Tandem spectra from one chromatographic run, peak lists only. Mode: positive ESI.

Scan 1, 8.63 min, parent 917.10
873.51 48
860.14 38
852.14 54
780.20 38
759.30 42
685.67 43
652.51 39
649.28 51
620.39 44
619.40 74
619.39 46
618.89 93
618.71 38
618.46 44
618.39 100
585.12 40
574.56 38
564.47 44
483.50 38
453.50 42
450.47 43
335.69 42
321.63 52
320.73 51
320.68 41
320.65 88
319.03 36
318.72 85
318.68 43
318.64 83
316.69 48
315.68 38
283.88 41
232.71 59
158.71 36
132.76 49

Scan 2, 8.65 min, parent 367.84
368.09 5
367.84 100
367.79 9
352.56 11
306.63 12
300.70 6
300.24 13
292.70 13
289.68 10
287.72 3
282.60 20
258.68 12
248.71 12
223.69 12
222.74 14
202.76 13
196.93 7
178.78 12
155.60 9
136.50 11
132.02 2
120.90 11
113.89 13
108.93 16
108.80 8
106.92 15

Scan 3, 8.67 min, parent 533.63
533.64 65
530.60 17
530.57 18
530.38 11
529.55 11
525.49 12
514.58 13
514.42 11
486.45 16
472.61 11
472.54 11
465.59 12
462.55 12
451.07 12
390.15 16
353.64 11
344.28 12
341.89 11
341.60 13
324.75 11
304.71 11
276.73 12
264.68 11
256.86 18
255.85 100
249.83 11
234.64 11
229.53 11
203.73 18
201.57 11
184.73 11
118.90 11
114.90 17
108.93 18
59.36 17
48.14 15

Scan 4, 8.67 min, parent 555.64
555.64 100
555.45 10
553.46 10
552.49 9
540.57 9
496.59 9
474.05 11
445.53 9
439.53 11
431.49 12
376.27 10
334.65 9
317.78 11
317.74 9
302.66 9
301.82 12
300.81 13
299.81 29
293.23 15
292.44 10
283.81 10
282.81 44
266.65 9
251.69 10
228.62 13
220.57 11
204.05 10
176.81 10
168.82 10
158.71 9
148.82 10
140.19 10
134.87 9
106.88 10
88.20 9
67.41 10

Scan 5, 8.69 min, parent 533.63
533.63 37
533.54 10
532.02 10
531.51 26
531.47 13
531.39 11
530.65 10
528.51 11
515.45 11
502.49 14
473.34 10
472.51 11
404.19 15
358.66 10
354.30 11
348.61 12
334.68 10
328.70 10
321.73 10
288.82 10
283.85 11
278.77 11
256.85 19
255.91 12
255.85 100
255.52 11
249.74 11
211.89 12
210.74 10
206.71 11
205.79 12
200.62 12
170.85 10
150.44 12
98.88 11
45.34 10

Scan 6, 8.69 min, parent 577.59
577.59 97
577.46 19
575.97 20
575.45 28
574.44 38
573.42 18
519.91 18
516.52 16
514.58 16
514.50 21
480.59 16
464.49 17
453.91 23
383.66 16
381.47 18
380.26 21
374.69 18
327.80 20
316.69 19
300.81 49
300.74 16
299.81 100
298.71 19
298.66 24
290.61 20
289.75 16
268.68 16
264.75 19
248.78 17
236.72 19
234.77 16
194.77 18
192.78 24
183.78 21
122.89 17
96.95 17

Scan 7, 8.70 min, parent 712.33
712.32 45
709.43 25
708.26 29
674.20 20
576.61 20
574.62 43
531.45 18
529.60 36
465.63 21
391.67 50
390.66 23
377.68 68
369.70 20
338.75 72
324.76 100
306.81 20
292.81 18
288.73 18
258.79 23
257.81 32
232.87 19
226.59 26
217.14 18
201.92 18
201.51 20
167.10 18
162.89 20
137.43 17
136.91 21
128.86 17
116.89 17
111.04 17
106.91 17
103.94 26
98.35 20
68.36 22

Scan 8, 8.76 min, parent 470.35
470.61 11
470.54 11
470.34 18
362.48 13
340.69 12
318.57 9
285.58 14
283.83 9
282.80 15
261.76 8
251.64 11
247.69 13
234.73 11
225.89 13
220.29 11
214.76 8
211.90 14
173.83 11
172.84 11
171.84 100
170.79 11
166.81 10
152.81 13
148.20 13
144.94 12
144.15 9
133.44 12
132.78 9
127.94 10
122.92 11
115.87 65
112.66 13
84.22 10
83.66 10
67.71 13
63.46 11

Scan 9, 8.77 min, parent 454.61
453.07 28
452.61 21
451.79 21
410.67 22
400.55 23
397.56 37
380.65 19
372.67 19
368.46 33
359.66 42
358.67 31
341.61 37
338.68 33
324.73 27
323.71 24
310.76 29
289.73 22
289.22 32
283.84 24
267.74 32
237.80 17
214.73 26
196.76 25
183.78 40
162.75 32
154.81 21
154.77 20
152.81 100
134.83 29
124.59 45
122.36 29
113.06 44
103.76 35
87.49 27
83.34 32
46.78 38

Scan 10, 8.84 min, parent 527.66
527.65 13
525.52 4
524.67 5
524.44 5
523.37 5
472.58 4
462.64 5
456.52 4
418.52 5
414.16 5
362.64 4
310.79 8
308.61 6
284.81 4
284.59 4
283.81 35
282.81 100
270.54 4
263.70 5
260.73 5
251.63 5
241.87 6
223.46 6
218.30 4
205.14 5
198.04 4
195.49 5
179.78 5
177.36 7
162.81 5
116.93 6
116.91 6
108.93 6
107.79 5
103.90 6
65.70 4

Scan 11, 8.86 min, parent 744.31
744.32 35
742.29 22
741.39 17
740.32 17
722.20 19
684.37 16
682.43 16
680.41 15
663.41 15
604.49 16
600.62 15
586.63 15
585.61 16
494.45 15
476.55 26
456.11 14
403.63 15
378.57 19
364.71 23
363.00 15
354.76 25
338.73 17
336.39 14
327.17 22
322.59 15
304.70 20
292.82 15
291.69 14
286.81 16
234.77 18
226.59 27
192.83 15
192.80 18
183.78 100
165.83 18
126.05 19

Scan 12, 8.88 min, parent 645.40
645.40 100
643.55 24
643.52 33
643.38 59
641.41 20
640.43 30
634.67 19
605.43 25
604.43 40
585.47 50
554.86 19
545.51 20
533.43 20
528.53 28
491.70 22
474.54 20
473.71 27
372.52 19
320.66 25
319.64 21
297.69 18
291.68 29
284.82 19
282.67 19
279.71 30
278.68 22
265.73 20
257.18 20
255.72 23
251.75 19
226.59 24
194.79 24
188.83 20
167.85 20
134.79 27
74.22 20

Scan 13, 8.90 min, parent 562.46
562.60 10
562.46 100
560.50 34
559.50 83
558.59 11
558.48 10
503.53 10
502.53 36
500.57 11
499.57 23
450.50 27
447.55 19
417.12 9
390.58 9
387.61 12
355.01 8
317.63 9
281.67 9
256.69 13
238.74 9
238.71 20
235.75 31
214.75 10
208.80 10
198.78 9
197.80 11
196.77 58
179.78 9
178.79 39
150.84 9
150.74 10
148.77 10
138.89 11
106.84 9
94.09 9
51.76 9

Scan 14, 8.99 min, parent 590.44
590.44 100
588.54 16
588.43 17
587.54 15
587.42 24
586.27 16
559.36 22
540.58 17
519.44 16
502.52 15
481.64 16
478.49 22
434.58 17
433.60 17
418.60 15
417.63 17
416.64 18
408.57 15
402.83 17
394.63 18
391.66 15
390.64 21
366.61 15
366.55 15
332.67 20
320.68 29
285.70 18
265.71 17
236.74 18
226.59 18
199.84 17
183.78 15
182.78 19
109.93 18
107.92 24
103.95 17

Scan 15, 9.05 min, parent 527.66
527.62 16
525.00 5
503.48 6
496.45 6
460.67 6
416.85 5
413.59 10
412.58 8
410.21 5
372.72 5
345.48 5
315.37 5
310.78 30
300.65 6
289.79 5
288.79 5
288.70 5
284.79 8
283.80 22
283.23 6
282.79 100
269.83 5
255.84 13
253.83 6
241.85 10
237.24 6
227.78 6
213.86 5
209.00 5
206.76 6
202.54 5
181.61 5
170.62 5
169.03 5
102.70 5
49.71 5

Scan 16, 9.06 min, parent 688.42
685.32 26
634.37 16
630.42 15
613.46 16
603.38 18
586.52 15
569.53 15
547.70 16
537.58 16
535.61 22
534.61 58
533.61 100
530.65 21
516.63 15
515.62 44
511.45 15
389.64 20
387.57 16
349.72 16
322.67 15
274.81 18
273.80 17
272.72 16
271.81 15
262.82 16
261.82 45
246.54 17
226.57 29
220.76 17
167.79 17
146.88 16
120.90 16
118.01 15
112.87 15
110.93 15
95.92 21

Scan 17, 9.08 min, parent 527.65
527.67 16
525.67 22
524.41 9
420.05 10
418.63 11
414.62 11
413.60 20
412.61 28
396.63 10
391.66 13
390.66 19
316.70 10
310.80 25
300.66 10
296.80 11
287.83 10
283.81 39
282.81 100
273.83 10
270.87 10
269.85 9
255.85 24
255.70 11
223.87 9
209.90 9
197.55 9
186.79 12
183.78 11
180.70 9
177.71 10
173.28 10
171.75 11
158.71 9
96.92 9
65.42 11
59.94 9

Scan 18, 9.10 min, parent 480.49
480.49 29
478.54 13
478.50 13
477.56 14
476.55 12
446.68 12
434.51 12
430.60 13
419.58 13
413.61 20
412.61 100
383.92 18
367.61 17
364.61 16
343.59 13
320.34 14
301.66 15
300.66 72
294.77 14
271.69 14
257.87 12
242.03 13
222.76 12
221.76 23
209.37 14
193.81 16
188.72 23
176.81 13
170.79 31
170.74 27
147.87 14
124.86 13
123.27 13
122.88 12
96.01 22
75.23 14

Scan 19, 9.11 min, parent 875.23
872.21 5
871.20 11
816.58 5
813.24 5
748.29 5
697.63 5
694.41 5
613.61 7
486.58 40
485.66 6
485.58 100
482.56 4
482.49 9
479.60 5
479.56 4
463.48 4
459.50 5
459.12 5
431.62 5
420.22 4
414.62 8
413.61 14
413.40 7
412.68 6
412.60 42
408.86 5
398.59 5
396.56 4
317.73 5
294.64 5
286.69 6
282.56 8
226.59 7
195.76 5
183.80 6
158.72 4

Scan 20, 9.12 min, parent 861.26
861.25 27
858.17 10
857.39 8
857.27 12
857.12 8
755.52 8
734.34 10
638.07 8
599.59 14
536.07 9
490.54 11
488.59 8
476.55 13
474.60 10
473.60 22
472.60 10
471.58 13
432.15 10
429.56 8
414.61 9
412.60 10
390.65 14
373.62 8
337.79 8
304.79 9
288.74 8
279.68 8
278.67 8
184.78 20
183.78 100
166.77 8
158.86 9
154.84 9
148.86 9
124.80 9
103.94 9

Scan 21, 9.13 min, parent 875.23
875.17 25
872.28 39
871.21 32
870.28 24
819.21 23
814.20 24
752.02 24
739.34 24
734.40 26
614.62 34
557.91 28
521.26 26
507.55 27
506.63 27
490.64 23
486.64 24
486.58 47
485.58 88
412.62 47
390.66 47
386.35 28
380.68 24
347.45 34
333.78 26
292.67 31
290.89 22
290.71 29
287.77 31
237.47 34
226.59 43
204.84 23
195.78 29
183.78 100
167.81 25
164.83 33
158.72 29

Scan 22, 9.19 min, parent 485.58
485.69 3
485.58 100
485.51 3
482.58 5
468.10 4
464.19 3
432.09 3
406.82 3
394.80 4
375.63 6
374.63 14
373.86 3
373.63 65
373.56 4
373.50 3
339.65 3
328.89 3
324.55 3
324.14 3
286.03 4
262.69 4
261.69 14
257.87 3
247.78 3
243.71 4
232.71 3
230.87 3
220.51 3
213.20 3
211.93 3
203.77 3
201.59 3
176.83 3
108.93 5
100.98 3
52.73 3

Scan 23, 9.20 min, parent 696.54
696.45 7
696.33 10
694.49 10
694.41 14
693.38 12
641.41 9
596.56 8
573.60 9
568.53 8
558.64 12
557.60 11
545.61 7
537.71 9
521.69 8
496.54 9
477.79 8
471.01 7
376.66 9
361.76 9
361.73 13
360.75 58
359.75 100
338.62 11
307.66 9
270.75 8
259.82 7
241.31 9
226.59 7
202.70 7
196.81 9
184.78 10
176.88 8
157.79 7
143.79 9
134.86 7
118.90 9

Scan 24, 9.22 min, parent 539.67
539.67 100
539.60 6
539.28 4
536.50 4
506.52 5
494.58 4
319.14 5
318.66 4
312.80 5
311.80 29
310.80 38
303.95 5
301.82 6
293.71 5
286.42 4
285.85 4
284.84 23
283.84 39
283.78 4
282.81 31
273.84 10
267.48 4
256.85 12
255.85 69
239.35 4
229.44 4
222.16 5
183.34 6
168.37 5
124.89 4
122.92 5
116.11 7
93.36 6
90.89 4
88.73 4
71.35 5

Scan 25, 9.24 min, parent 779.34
779.35 21
779.32 12
777.32 10
776.30 10
708.32 8
676.42 9
640.55 9
636.55 10
592.89 9
591.63 12
590.61 15
437.21 8
412.61 10
392.67 13
391.66 10
389.68 41
388.68 100
387.68 8
386.66 21
350.67 9
313.02 9
308.82 8
306.81 29
297.72 9
288.83 8
276.83 8
258.75 10
221.64 8
216.58 10
202.83 9
196.76 8
183.78 36
174.68 10
167.81 9
134.90 8
113.31 9

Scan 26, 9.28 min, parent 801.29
801.29 51
799.26 28
797.29 24
796.25 35
758.32 18
735.35 24
712.30 27
656.57 23
488.58 18
464.61 18
446.59 25
445.56 22
435.59 22
434.54 25
430.22 19
406.69 23
391.87 24
367.75 19
366.73 100
361.52 27
334.65 20
330.82 19
307.72 19
288.46 19
284.77 18
270.70 19
262.70 18
243.56 21
207.69 28
183.78 59
163.75 30
156.85 18
133.89 24
116.40 18
104.89 26
80.54 19

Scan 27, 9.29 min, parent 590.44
590.44 100
588.53 14
588.43 31
587.60 23
586.63 20
534.47 13
530.53 12
480.51 23
479.50 14
478.49 29
476.59 13
475.53 17
416.66 13
413.57 12
398.61 12
388.64 12
382.53 14
368.56 14
362.70 13
349.24 17
316.81 13
305.60 13
284.68 12
266.69 12
252.48 12
224.73 18
210.73 15
208.61 15
192.74 25
184.79 15
176.80 14
172.86 15
166.80 13
127.86 19
126.88 14
109.83 16

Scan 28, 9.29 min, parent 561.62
561.61 49
559.54 14
558.56 11
558.50 12
511.62 12
500.67 10
460.53 11
372.59 10
296.18 13
295.77 10
294.68 10
292.49 10
284.84 11
283.84 35
275.82 11
274.82 10
261.84 10
255.85 100
233.84 10
232.36 10
220.58 9
219.21 14
213.70 9
210.76 9
190.81 12
182.30 11
178.82 11
176.80 10
148.42 15
141.54 13
120.91 13
118.89 10
108.93 11
97.87 13
94.34 10
76.07 13

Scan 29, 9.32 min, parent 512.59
512.68 53
512.59 100
512.49 27
510.58 98
510.04 23
509.70 26
509.20 20
498.60 20
478.74 21
473.67 33
442.61 25
416.54 39
412.69 22
388.69 26
370.55 29
316.96 35
310.79 36
310.66 30
287.83 25
283.81 48
282.82 82
280.46 27
273.85 33
256.86 65
255.85 87
232.78 24
229.87 26
228.87 30
225.55 32
203.76 30
188.62 27
171.84 30
170.69 37
122.93 39
106.78 24
64.73 24

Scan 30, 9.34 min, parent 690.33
690.33 100
688.38 17
687.37 11
686.47 11
675.50 9
631.43 9
607.34 8
575.43 8
568.86 9
559.45 8
555.27 8
537.74 7
537.64 7
533.64 14
514.47 8
488.10 7
429.01 8
325.77 9
325.65 9
324.65 9
295.79 9
289.65 8
263.86 10
256.67 8
254.55 9
250.69 12
232.77 8
230.69 7
222.74 7
218.79 8
210.75 8
178.40 8
161.77 8
143.79 7
103.40 10
86.69 8

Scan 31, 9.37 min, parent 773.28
773.28 44
771.39 11
771.35 12
771.26 16
672.40 7
640.79 8
586.58 7
502.07 7
476.60 9
465.53 7
448.61 7
436.49 8
430.22 13
384.66 7
362.34 11
334.63 11
333.63 7
325.59 9
316.10 8
306.81 7
304.69 8
294.65 7
268.68 8
236.84 7
226.59 19
192.77 7
184.78 7
183.78 100
174.87 8
168.81 7
167.81 19
142.27 7
135.51 7
116.90 7
64.81 9
50.55 7

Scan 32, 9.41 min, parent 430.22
430.62 22
430.59 29
430.56 17
430.19 7
428.68 12
428.60 15
428.49 15
426.67 15
426.65 10
426.55 17
409.71 12
402.15 18
388.57 17
368.73 20
345.39 13
330.70 13
324.81 15
298.71 10
294.46 19
288.92 21
248.82 18
226.59 100
184.84 18
169.37 17
159.09 9
158.77 18
158.71 82
157.27 17
121.61 21
118.89 21
87.37 19
81.42 16

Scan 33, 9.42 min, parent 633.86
633.49 11
631.47 12
631.40 9
630.89 11
630.55 9
630.51 19
630.44 14
603.12 10
596.89 10
588.47 11
561.63 11
561.49 10
520.47 11
518.47 9
517.63 9
481.67 10
430.62 10
370.19 9
362.34 20
360.78 9
360.57 11
328.71 11
294.48 10
282.79 14
275.72 12
261.74 10
227.59 12
226.84 11
226.59 100
203.12 11
158.71 23
156.76 10
124.89 12
112.28 12
110.91 13
90.83 12

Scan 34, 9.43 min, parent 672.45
672.43 24
672.37 15
669.41 22
668.59 16
668.39 17
604.42 21
604.31 16
533.63 45
518.66 100
517.66 97
515.64 19
500.68 27
499.68 44
420.58 20
349.64 19
334.67 20
331.62 13
293.66 18
279.81 16
278.71 13
269.70 13
268.67 22
261.83 26
250.70 26
250.69 24
238.70 13
236.70 13
226.84 13
208.77 13
204.59 12
188.34 13
178.83 15
158.71 24
139.82 12
124.19 14
66.61 15

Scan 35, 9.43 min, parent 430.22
430.61 17
430.60 19
430.55 15
428.70 12
428.65 18
428.58 15
428.49 12
428.30 4
374.72 17
374.56 10
372.60 14
370.67 16
363.61 16
351.89 9
351.31 13
331.74 11
315.70 23
226.59 36
198.79 15
190.80 11
171.83 14
161.10 11
159.82 17
159.71 18
158.83 19
158.71 100
144.86 15
107.91 21

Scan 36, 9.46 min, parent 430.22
430.57 22
430.52 18
414.55 31
410.62 19
384.68 22
381.97 18
374.69 21
371.69 23
370.65 23
358.58 25
346.71 23
312.61 16
282.43 20
226.59 87
213.84 29
159.38 9
159.07 8
158.71 100
114.45 29
96.95 30
90.83 18

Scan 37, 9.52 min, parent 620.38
620.41 70
618.49 34
618.42 46
618.41 92
616.48 100
616.29 58
605.35 31
602.54 32
581.41 33
558.30 39
528.62 36
499.48 31
487.16 44
477.68 31
462.67 49
453.63 35
447.55 37
414.80 34
402.70 39
374.68 35
362.77 31
336.64 31
312.55 33
308.66 31
301.61 33
295.78 34
275.01 43
263.84 48
226.59 64
216.78 43
216.57 33
178.82 40
150.90 33
128.85 38
125.70 33
117.90 33

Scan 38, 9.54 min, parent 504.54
504.53 100
504.46 27
502.60 41
502.55 35
502.47 17
501.59 21
500.63 17
500.58 28
473.12 23
470.15 18
462.45 20
456.56 17
436.56 15
430.69 16
419.71 17
411.61 20
398.68 15
394.61 25
393.61 21
392.60 27
389.62 15
325.79 16
319.64 20
303.74 16
300.73 16
300.62 16
292.71 23
280.65 15
262.77 15
262.74 16
226.58 16
218.83 15
194.78 20
182.73 21
168.78 19
62.92 17

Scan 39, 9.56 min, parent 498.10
498.45 18
496.58 22
496.05 18
496.02 25
495.53 51
495.46 23
494.54 29
494.47 21
464.58 22
441.65 20
431.69 17
431.09 22
427.63 19
426.64 23
389.62 18
361.54 20
328.67 20
294.82 25
283.83 18
268.65 28
263.78 21
236.63 20
232.56 18
227.61 21
226.58 31
210.72 25
202.08 18
196.79 27
186.16 24
180.76 32
167.81 26
158.71 100
120.91 29
110.61 27
50.44 25
48.56 21

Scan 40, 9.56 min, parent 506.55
506.55 65
506.51 25
506.41 27
504.53 100
504.48 26
503.50 29
502.56 23
502.48 35
456.55 24
449.49 25
448.59 22
444.58 22
429.68 22
416.61 22
414.74 28
394.59 39
392.60 31
370.57 24
352.24 26
332.74 22
320.40 28
314.68 22
306.80 23
300.72 27
290.71 23
245.60 22
232.71 21
204.80 21
203.85 33
196.73 25
149.85 35
141.83 23
128.23 25
127.53 25
124.90 23
97.96 29

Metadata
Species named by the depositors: Bryozoans and Tunicates
Mass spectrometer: maXis
Preparation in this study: Extracted with ethyl acetate and methanol; UPLC-MS/MS on a Bruker maXis qTOF.
Study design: Benthic interaction samples (mostly bryozoans and tunicates) were collected from ARMS plates in Moorea.
This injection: setting: ARMS plates, Moorea, Pacific Ocean; extract: ethyl acetate and methanol; method: UPLC-MS/MS qTOF maXis
Data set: Moorea Interactions 2014 UPLC-MS/MS qTOF Maxis
MassIVE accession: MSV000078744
